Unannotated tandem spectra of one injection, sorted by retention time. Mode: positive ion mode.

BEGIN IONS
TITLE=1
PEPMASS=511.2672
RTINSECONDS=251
70.0732 3
110.0779 3
116.0777 2
120.0870 3
129.1090 2
130.0733 10
131.0725 2
158.0663 1
183.1595 2
227.1263 100
228.1294 15
229.1339 2
229.1622 11
230.1682 4
245.1281 3
255.0746 2
255.1217 97
256.1249 17
257.1270 2
283.1172 23
284.1205 4
380.1687 2
END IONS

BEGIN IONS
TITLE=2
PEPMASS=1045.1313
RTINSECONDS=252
199.1158 6
227.1111 20
229.1279 5
229.1619 7
245.1220 39
246.1244 5
342.1897 8
344.1919 100
345.1953 17
455.2767 11
472.2518 8
472.3022 6
555.3368 5
583.3377 43
584.3415 13
638.3633 7
751.4520 8
827.4469 13
828.4481 7
926.5167 31
927.5189 13
1032.6360 6
END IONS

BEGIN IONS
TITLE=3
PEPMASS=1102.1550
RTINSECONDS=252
199.1157 8
227.1112 22
229.1279 6
229.1634 5
245.1218 10
247.1383 5
342.1914 6
344.1919 100
345.1950 19
358.2086 6
455.2758 8
472.2511 11
472.3049 5
583.3359 33
584.3387 12
638.3637 8
926.5177 45
927.5218 22
928.5221 6
990.5657 5
991.0728 6
1032.6320 9
END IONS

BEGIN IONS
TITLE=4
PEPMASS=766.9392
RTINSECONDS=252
70.0734 12
169.1413 40
197.1369 16
199.1160 17
227.1113 39
229.1258 13
245.1323 15
292.1380 12
310.1500 36
342.1915 23
344.1918 86
345.1943 16
381.2233 45
409.2191 100
410.2223 22
455.2776 31
480.2932 20
508.2878 72
509.2921 20
583.3373 70
584.3398 27
607.3583 19
END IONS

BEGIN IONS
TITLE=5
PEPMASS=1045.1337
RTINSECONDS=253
199.1161 6
227.1108 16
229.1634 8
245.1214 47
246.1260 7
247.1362 5
342.1911 9
344.1918 100
345.1950 17
455.2778 11
472.2521 9
472.3019 6
583.3373 40
584.3393 15
638.3654 5
751.4529 6
827.4469 20
828.4515 8
926.5186 27
927.5220 14
928.5238 6
1032.6342 6
END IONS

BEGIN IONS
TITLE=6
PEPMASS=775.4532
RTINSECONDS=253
169.1414 36
197.1368 21
199.1146 20
227.1105 39
229.1637 44
245.1238 33
296.1108 33
310.1491 38
324.1075 45
342.1895 23
344.1913 93
345.1961 20
381.2261 36
409.2180 100
410.2227 23
455.2759 23
480.2934 27
508.2897 92
509.2943 25
583.3374 79
584.3428 29
607.3612 27
END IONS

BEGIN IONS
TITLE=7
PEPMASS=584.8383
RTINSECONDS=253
70.0742 24
133.0698 10
140.1499 15
155.0886 16
183.1582 41
204.1456 17
211.1518 17
213.0946 20
217.1424 15
229.1644 21
230.1216 100
231.1296 23
245.1339 19
259.1271 16
303.2163 43
304.2220 16
331.2113 53
332.2134 10
337.2333 24
342.1927 10
365.2283 18
399.2133 19
END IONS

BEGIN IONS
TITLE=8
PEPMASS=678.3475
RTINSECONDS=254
70.0722 19
86.1041 19
116.0782 20
120.0877 16
136.0832 11
183.1582 63
211.1532 77
212.1553 18
227.1142 9
229.1639 68
230.1241 13
244.1373 24
245.1312 12
258.0694 25
325.1508 100
326.1533 36
326.2157 34
327.2195 10
344.1916 12
353.1461 68
354.1489 14
450.1986 10
END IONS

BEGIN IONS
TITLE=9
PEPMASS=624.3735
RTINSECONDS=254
229.1626 6
283.1378 2
331.9630 1
351.2161 1
393.9794 2
413.9860 1
415.9818 1
455.9962 2
476.0033 2
477.9996 4
540.0174 11
541.0212 1
558.0285 4
622.0419 100
END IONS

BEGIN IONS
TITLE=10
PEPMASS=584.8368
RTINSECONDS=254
70.0741 28
140.1521 17
155.0893 18
164.0535 12
183.1563 59
211.1522 32
212.1575 13
213.0948 15
229.1633 29
230.1222 100
231.1320 94
232.1352 12
245.1375 23
259.1277 46
303.2142 47
304.2191 13
326.2178 20
331.2092 49
332.2138 14
337.2322 25
365.2259 15
399.2129 13
END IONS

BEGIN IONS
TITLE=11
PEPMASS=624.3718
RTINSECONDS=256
229.1627 4
331.9625 1
393.9807 2
413.9862 1
415.9816 2
455.9972 2
476.0044 2
478.0002 4
540.0177 12
541.0201 2
558.0286 4
622.0416 100
END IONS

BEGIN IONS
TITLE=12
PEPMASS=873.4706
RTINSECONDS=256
226.1259 7
227.1097 15
229.1627 29
230.1211 7
244.1381 9
245.1214 14
319.1932 7
344.1915 43
345.1950 9
347.1873 12
428.2217 9
430.2380 7
453.2567 7
455.2769 9
527.2943 100
528.2968 26
529.3004 7
583.3339 21
584.3375 10
638.3671 7
653.3774 8
873.4736 13
END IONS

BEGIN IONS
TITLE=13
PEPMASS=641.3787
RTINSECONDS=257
70.0746 12
86.1044 12
110.0778 19
116.0776 18
120.0873 10
183.1574 20
211.1511 10
217.1392 7
226.1279 7
227.1114 8
229.1637 100
230.1665 13
244.1357 9
251.1599 14
257.1581 9
266.1306 10
314.6654 13
326.2173 10
336.1683 7
340.1967 16
419.7263 7
500.2477 7
END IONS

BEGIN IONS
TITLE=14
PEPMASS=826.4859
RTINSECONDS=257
140.1507 15
199.1148 6
211.1886 27
217.1402 13
227.1102 23
229.1624 10
239.1838 71
240.1865 11
245.1345 12
247.1369 4
336.2377 20
337.2424 4
344.1910 100
345.1949 18
455.3136 11
471.2356 6
483.3079 27
484.3095 9
491.2614 8
588.3163 49
589.3180 20
826.4905 20
END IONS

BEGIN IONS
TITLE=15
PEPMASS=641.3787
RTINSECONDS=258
70.0723 21
86.1040 8
110.0784 22
116.0784 7
120.0870 8
129.1100 14
155.0910 13
183.1582 19
211.1511 12
217.1417 8
226.1283 11
227.1133 8
229.1633 100
230.1624 12
244.1421 15
245.1228 9
266.1283 14
314.6602 17
326.2157 8
360.2070 8
371.1822 9
419.7296 11
END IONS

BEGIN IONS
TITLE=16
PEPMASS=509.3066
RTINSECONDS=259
70.0736 50
71.0758 8
86.1034 7
102.0630 6
110.0785 18
116.0770 18
129.1086 6
130.0730 7
156.1098 29
183.1569 12
184.1048 6
211.1525 10
227.1245 25
229.1612 22
239.1451 6
245.1224 8
255.1208 33
256.1224 6
281.1580 100
282.1617 22
283.1110 6
342.1883 10
END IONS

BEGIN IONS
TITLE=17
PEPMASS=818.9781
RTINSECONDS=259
183.1567 14
199.1156 24
211.1517 16
217.1419 14
227.1112 44
229.1270 17
229.1634 31
230.1225 10
245.1266 16
247.1367 12
310.2200 17
342.1902 11
344.1900 100
345.1927 19
360.2016 11
409.2921 10
437.2124 13
455.2724 15
583.3379 31
611.3674 12
710.4382 36
711.4414 11
END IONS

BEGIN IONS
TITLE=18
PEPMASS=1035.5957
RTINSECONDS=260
227.1121 10
229.1620 14
230.1225 8
245.1212 100
246.1233 12
308.2057 10
342.1927 10
344.1916 39
345.1966 9
373.1828 8
409.2570 11
455.2768 15
537.3130 9
583.3360 47
584.3384 17
638.3647 23
827.4470 39
828.4484 17
848.4702 9
926.5165 14
1032.6234 23
1033.6295 13
END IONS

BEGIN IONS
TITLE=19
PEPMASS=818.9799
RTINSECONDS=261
86.1043 18
155.0884 11
183.1550 17
199.1158 19
211.1514 26
215.1460 16
227.1098 40
229.1241 17
229.1639 38
230.1227 17
244.1380 14
245.1345 19
310.2224 11
326.1789 11
342.1916 16
344.1907 100
345.1953 20
360.2018 13
455.2760 15
583.3351 31
710.4334 35
711.4491 15
END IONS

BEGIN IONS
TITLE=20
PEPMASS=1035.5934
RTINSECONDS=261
227.1112 11
229.1637 16
230.1209 13
244.1397 8
245.1216 100
246.1220 11
308.2065 8
342.1899 12
344.1917 49
345.1946 8
360.2040 8
455.2720 13
583.3361 56
584.3381 16
638.3642 21
827.4456 33
828.4434 17
848.4643 8
926.5108 14
927.5197 9
1032.6272 20
1033.6244 10
END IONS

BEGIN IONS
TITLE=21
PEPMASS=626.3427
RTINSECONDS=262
70.0731 4
116.0780 6
183.1570 12
184.1595 3
206.0644 3
211.1512 15
229.1632 20
245.1190 2
273.1425 29
274.1476 4
283.1372 3
301.1383 16
302.1392 2
326.2153 6
398.1915 4
478.9989 3
540.0156 3
541.0192 10
559.0318 4
622.0411 5
623.0439 100
624.0452 24
END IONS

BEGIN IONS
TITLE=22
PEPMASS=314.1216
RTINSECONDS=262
140.0563 3
167.0661 27
168.0794 4
178.0684 4
185.0503 6
185.0782 100
186.0825 11
188.0524 4
195.0645 5
206.0607 4
213.0729 28
250.1050 9
268.1183 14
273.1397 5
END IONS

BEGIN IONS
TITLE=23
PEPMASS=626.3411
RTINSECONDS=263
70.0716 3
183.1565 12
211.1522 10
229.1622 31
230.1665 4
245.1230 3
273.1419 18
274.1453 3
282.1548 5
283.1385 4
301.1385 12
302.1414 3
326.2160 3
398.1931 4
478.0039 3
479.0009 4
540.0151 4
541.0242 8
559.0294 4
622.0424 6
623.0433 100
624.0454 25
END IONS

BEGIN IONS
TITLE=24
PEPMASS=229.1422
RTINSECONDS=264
81.0514 8
130.0717 7
132.0877 14
136.0723 8
137.0779 15
159.0997 30
171.0992 6
173.1156 3
185.1153 11
186.1242 5
199.0954 9
213.1086 17
214.1180 100
215.1222 10
229.1413 59
END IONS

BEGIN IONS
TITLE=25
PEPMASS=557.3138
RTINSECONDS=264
70.0727 20
86.1026 16
116.0781 13
120.0880 23
136.0826 19
140.1512 21
148.0689 11
160.1199 17
183.1555 11
195.1198 16
204.1450 36
205.1514 12
217.1283 17
229.1624 35
245.1217 100
246.1279 13
259.1893 32
263.1487 13
287.1844 12
303.2145 53
342.1903 29
455.2723 26
END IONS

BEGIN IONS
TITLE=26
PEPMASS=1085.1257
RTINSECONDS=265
227.1114 16
229.1630 6
245.1222 6
308.2043 8
342.1911 8
344.1908 100
345.1942 17
409.2546 10
455.2732 10
472.2507 10
537.3143 8
583.3347 38
584.3366 12
638.3624 22
639.3687 9
848.4705 10
926.5178 34
927.5197 18
928.5129 5
1032.6305 20
1033.6281 9
1083.5714 14
END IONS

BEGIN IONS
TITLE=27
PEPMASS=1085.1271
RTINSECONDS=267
199.1142 8
227.1104 26
229.1276 9
229.1635 10
245.1224 7
342.1865 7
344.1909 100
345.1944 16
409.2544 10
455.2768 10
472.2538 8
537.3166 8
583.3337 43
584.3384 12
609.3471 7
638.3652 19
848.4617 8
926.5153 38
927.5211 19
1032.6235 19
1033.6305 8
1083.5685 36
END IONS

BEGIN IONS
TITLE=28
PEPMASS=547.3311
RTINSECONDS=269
70.0739 19
86.1030 16
101.0768 8
120.0881 29
140.1503 22
148.0680 11
181.1037 7
195.1196 17
217.1423 14
229.1594 7
239.2199 38
245.1218 100
246.1196 8
267.2152 23
342.1892 54
343.1940 13
364.2683 7
427.2748 11
428.2863 8
455.2768 38
456.2744 13
472.3011 8
END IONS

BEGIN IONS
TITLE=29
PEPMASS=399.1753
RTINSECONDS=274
167.0648 5
185.0773 30
186.0829 8
195.0644 6
213.0724 20
229.1604 5
248.1236 12
266.1367 100
267.1394 30
END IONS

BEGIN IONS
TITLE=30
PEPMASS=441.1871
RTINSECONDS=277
116.0754 3
136.0850 3
167.0665 6
185.0776 29
186.0813 4
195.0603 3
213.0728 25
214.0802 4
248.1279 4
266.1356 50
267.1397 14
280.1521 100
281.1544 14
294.1328 5
296.1102 8
297.1158 3
308.1488 7
309.1501 4
441.1836 3
END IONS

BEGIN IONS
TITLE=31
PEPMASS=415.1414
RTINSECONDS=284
115.0630 2
143.0552 2
154.1656 1
169.0701 2
171.0511 85
171.0881 3
172.0547 13
181.0724 11
182.0688 5
183.0741 1
199.0826 100
200.0861 16
201.0903 1
210.0872 4
211.0962 2
227.0664 2
228.0725 3
239.1248 6
240.1307 1
256.1039 15
257.1057 3
280.1522 1
END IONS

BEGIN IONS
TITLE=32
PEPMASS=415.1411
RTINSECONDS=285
115.0603 1
143.0567 4
154.1639 1
169.0725 2
171.0511 96
171.0863 2
172.0542 13
181.0713 14
182.0710 7
183.0747 1
185.0798 2
199.0824 100
200.0857 15
210.0875 3
211.1002 3
213.0738 2
227.0636 2
228.0737 4
239.1271 4
256.1037 16
257.1077 3
280.1548 2
END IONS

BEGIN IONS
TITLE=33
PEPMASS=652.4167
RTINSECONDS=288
70.0742 8
110.0788 7
116.0779 10
147.0839 8
169.1391 16
183.1560 46
184.1567 13
211.1508 51
213.0845 11
213.1679 15
227.1136 8
229.1625 14
231.0947 13
244.1355 100
245.1419 13
298.1742 70
299.1787 8
310.2225 15
326.1697 51
326.2155 18
327.1706 7
440.2563 7
END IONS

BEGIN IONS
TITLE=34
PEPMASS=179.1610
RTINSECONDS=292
108.0742 9
121.0832 20
122.0903 100
123.0984 65
124.0982 4
135.0974 13
136.1082 3
137.1131 6
163.1286 3
179.1620 38
END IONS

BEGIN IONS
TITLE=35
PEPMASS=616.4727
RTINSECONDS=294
117.0976 73
129.1092 16
175.1394 53
176.1420 19
229.1626 9
233.1836 12
245.1216 10
285.9588 8
331.9601 19
393.9786 28
397.2174 8
413.9802 10
415.9758 20
456.0009 16
475.9969 18
477.9973 32
540.0160 100
558.0258 35
599.4370 11
616.4719 9
END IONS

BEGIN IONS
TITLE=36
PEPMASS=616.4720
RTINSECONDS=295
99.0892 12
117.0976 48
120.0870 8
125.9994 8
129.1089 8
175.1404 39
211.1522 10
233.1852 17
245.1344 9
245.9440 8
287.9554 10
291.2271 8
314.1719 8
331.9606 12
391.9877 7
393.9778 16
415.9748 16
455.9978 23
476.0029 23
477.9939 28
540.0127 100
558.0287 47
END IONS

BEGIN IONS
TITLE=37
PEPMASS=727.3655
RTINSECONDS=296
70.0731 2
116.0761 5
129.1093 2
183.1559 34
184.1596 7
211.1510 42
212.1551 6
229.1637 9
244.1740 3
245.1219 3
279.0921 2
289.0792 3
307.0924 7
326.2149 28
327.2166 6
374.1689 100
375.1721 18
376.1769 3
402.1641 47
403.1690 16
499.2192 9
612.2990 3
END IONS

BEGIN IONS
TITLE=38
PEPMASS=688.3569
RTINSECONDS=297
70.0734 8
116.0782 11
183.1561 60
184.1605 7
211.1509 58
212.1527 11
229.1622 16
230.1633 2
243.1378 3
244.1417 3
250.0657 5
268.0794 30
269.0859 4
326.2167 22
327.2181 9
335.1576 100
336.1624 16
363.1522 64
364.1565 16
365.1553 4
460.2057 20
461.2099 5
END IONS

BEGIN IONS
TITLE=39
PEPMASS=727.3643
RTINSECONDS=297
70.0731 5
116.0777 8
183.1564 33
184.1579 6
211.1503 39
217.1275 3
229.1607 6
244.1782 3
289.0745 3
307.0908 11
308.0935 3
326.2156 31
327.2215 4
374.1688 100
375.1706 32
376.1802 4
402.1631 49
403.1623 15
499.2142 12
500.2266 3
514.2958 3
612.3111 4
END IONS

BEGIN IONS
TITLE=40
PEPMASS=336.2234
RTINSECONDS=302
119.0567 6
123.0512 19
136.0829 100
137.0847 6
165.0616 37
166.0617 6
182.0885 25
END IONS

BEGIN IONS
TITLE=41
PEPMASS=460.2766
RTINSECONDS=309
91.0620 5
107.0920 10
119.0925 100
120.0945 9
129.0612 10
133.0719 5
135.0860 55
136.0910 6
147.0709 5
281.1413 7
END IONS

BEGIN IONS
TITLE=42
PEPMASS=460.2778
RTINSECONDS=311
91.0603 6
107.0855 7
119.0920 100
120.0942 11
129.0619 6
135.0873 63
147.0725 9
415.2234 5
END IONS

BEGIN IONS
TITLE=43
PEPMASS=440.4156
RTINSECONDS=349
95.0912 4
102.0985 9
164.9367 4
283.2686 57
284.2761 16
300.2944 16
301.3017 5
340.3270 100
341.3311 25
342.3359 4
440.4151 53
END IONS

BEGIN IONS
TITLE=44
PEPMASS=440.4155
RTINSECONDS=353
84.0875 3
85.0708 5
102.0966 16
123.1204 6
128.1014 2
239.2425 2
283.2686 87
284.2740 18
300.2949 23
301.2971 5
340.2502 2
340.3271 100
341.3291 33
342.3364 4
366.3441 3
384.3530 4
440.4166 61
END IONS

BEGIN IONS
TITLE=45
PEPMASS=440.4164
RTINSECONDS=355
84.0853 2
85.0706 6
102.0971 15
123.1231 7
184.1745 3
283.2698 74
284.2722 17
300.2954 11
301.2987 5
340.3275 100
341.3287 30
342.3294 2
440.4165 52
END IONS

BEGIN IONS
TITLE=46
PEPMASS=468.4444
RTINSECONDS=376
84.0865 5
89.0679 9
102.0982 17
133.0904 11
177.1169 5
283.1781 8
311.3016 65
312.3048 22
328.3274 9
329.3311 7
368.3562 100
369.3638 37
468.4466 52
END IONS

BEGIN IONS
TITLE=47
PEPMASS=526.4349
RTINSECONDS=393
87.0499 5
89.0660 70
107.0786 5
133.0914 100
177.1179 35
195.1286 7
221.1423 6
239.1550 8
327.2049 52
328.2069 9
526.4374 6
END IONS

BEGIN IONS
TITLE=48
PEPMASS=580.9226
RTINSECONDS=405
175.1422 47
368.3551 100
END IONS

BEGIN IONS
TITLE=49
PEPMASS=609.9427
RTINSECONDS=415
117.0963 94
175.1366 100
233.1786 39
END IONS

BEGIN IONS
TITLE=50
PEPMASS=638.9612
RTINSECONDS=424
81.0384 34
117.0945 100
175.1392 88
233.1842 32
END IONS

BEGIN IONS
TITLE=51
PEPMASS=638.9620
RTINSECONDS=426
117.0954 100
118.0991 21
175.1367 90
233.1762 32
291.2208 20
371.2407 16
389.2586 23
487.3267 18
END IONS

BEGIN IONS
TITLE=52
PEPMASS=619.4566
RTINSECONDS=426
269.9377 3
289.9480 6
291.9408 4
329.9588 3
331.9552 9
349.9654 3
351.9629 7
353.9590 3
373.9683 4
393.9727 19
395.9690 5
413.9812 10
415.9762 13
416.9545 3
455.9891 16
457.9865 5
475.9963 17
477.9910 35
540.0085 100
541.0112 6
558.0190 32
559.0202 3
END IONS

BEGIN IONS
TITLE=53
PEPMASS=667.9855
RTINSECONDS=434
117.0964 100
175.1376 64
186.1272 21
233.1796 25
291.2203 15
389.2454 19
END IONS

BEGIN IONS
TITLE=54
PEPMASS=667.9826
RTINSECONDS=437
101.1040 20
117.0968 100
175.1361 52
229.1559 25
233.1795 79
291.2223 34
END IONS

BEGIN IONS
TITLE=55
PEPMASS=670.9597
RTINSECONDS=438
117.0965 11
223.0634 3
229.1598 3
233.1785 3
311.2914 3
313.1993 4
669.4460 3
670.9600 100
END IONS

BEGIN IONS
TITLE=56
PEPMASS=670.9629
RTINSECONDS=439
117.0964 11
157.1092 3
175.1385 9
186.1299 4
233.1812 6
244.1319 4
487.3266 3
621.4247 6
669.4509 14
670.9621 100
END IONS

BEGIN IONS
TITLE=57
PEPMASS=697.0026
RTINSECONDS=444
117.0961 100
175.1394 40
176.1442 26
233.1785 22
END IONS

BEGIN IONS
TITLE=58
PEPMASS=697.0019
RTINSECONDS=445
115.0810 12
117.0969 100
175.1375 64
176.1388 10
186.1324 13
215.1503 11
233.1801 48
291.2184 14
313.2061 21
331.2171 11
371.2476 13
389.2524 15
429.2954 15
680.4615 11
END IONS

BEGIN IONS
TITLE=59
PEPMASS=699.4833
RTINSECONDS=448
81.0404 2
117.0974 5
157.1087 3
175.1380 6
176.1424 1
186.1299 2
233.1797 5
313.2017 4
355.0708 1
371.2458 1
389.2513 2
429.2839 1
447.3042 2
487.3227 2
603.4093 1
621.4263 2
679.4578 2
699.4805 100
END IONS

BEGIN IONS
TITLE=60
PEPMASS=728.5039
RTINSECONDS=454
117.0966 9
175.1372 5
186.1285 2
215.1482 2
233.1791 5
291.2220 3
313.2014 3
389.2559 2
429.2863 2
514.2922 2
679.4572 1
728.4999 100
END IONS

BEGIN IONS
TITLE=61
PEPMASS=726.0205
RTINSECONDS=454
117.0959 100
118.0985 11
157.1079 14
175.1364 63
186.1286 33
233.1790 51
291.2172 18
313.2035 26
371.2393 13
447.2929 14
640.4003 12
END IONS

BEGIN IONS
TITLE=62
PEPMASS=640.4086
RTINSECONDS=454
87.0497 20
203.1333 5
417.2507 7
617.4019 7
640.4119 100
END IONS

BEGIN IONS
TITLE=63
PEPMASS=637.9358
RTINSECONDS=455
87.0493 100
635.1467 21
END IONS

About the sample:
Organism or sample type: Staphylococcus aureus
MS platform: maXis
Preparation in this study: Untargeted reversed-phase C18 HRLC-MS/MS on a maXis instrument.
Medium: RPMI
Method: RP-C18 untargeted LC-MS/MS, maXis
Title: UCSD U01 iARM Set01 COM01 RPMI Metabolomics Untargeted RP-C18
MassIVE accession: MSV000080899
